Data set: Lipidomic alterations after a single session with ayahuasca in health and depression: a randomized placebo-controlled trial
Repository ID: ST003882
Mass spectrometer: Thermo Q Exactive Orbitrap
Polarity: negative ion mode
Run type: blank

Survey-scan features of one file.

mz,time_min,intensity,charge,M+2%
125.9002,13.74,3.4e5,-,-
247.0136,13.74,2.2e5,-,-
174.0019,13.74,2.0e5,-,-
204.9934,13.74,1.3e5,-,-
153.0920,13.75,1.1e5,-,-
369.3009,13.75,9.4e4,-,-
358.9344,13.76,3.4e5,-,-
434.9201,13.76,3.0e5,-,-
352.9172,13.76,2.9e5,-,-
117.0193,13.76,2.9e5,-,-
165.0407,13.76,9.3e4,-,-
178.9631,13.78,3.5e5,-,-
516.9230,13.78,1.8e5,-,-
282.9482,13.78,1.5e5,-,-
178.9505,13.78,1.5e5,-,-
197.0819,13.78,1.0e5,-,-
157.9941,13.78,7.3e4,-,-
223.7982,13.79,2.0e5,-,-
440.9372,13.79,1.7e5,-,-
260.8733,13.79,1.2e5,-,-
336.8591,13.79,9.2e4,-,-
201.1496,13.79,6.7e4,-,-
221.8004,13.80,1.5e5,-,-
216.9095,13.80,1.1e5,-,-
230.0279,13.80,7.8e4,-,-
311.2953,13.80,6.8e4,-,-
195.1389,13.80,6.5e4,-,-
212.8347,13.81,9.2e4,-,-
191.1076,13.81,6.4e4,-,-
197.0204,13.81,6.0e4,-,-
216.9159,13.82,1.1e5,-,-
214.8328,13.82,7.1e4,-,-
161.0818,13.82,6.3e4,-,-
141.0549,13.82,6.2e4,-,-
213.0770,13.84,7.7e4,-,-
543.2840,13.84,6.8e4,-,-
299.2225,13.85,6.9e4,-,-
123.0564,13.86,6.1e4,-,-
167.8776,13.87,7.5e4,-,-
253.1557,13.87,6.4e4,-,-
311.2228,13.87,6.3e4,-,-
343.1760,13.89,9.5e4,-,-
279.0001,13.90,6.9e4,-,-
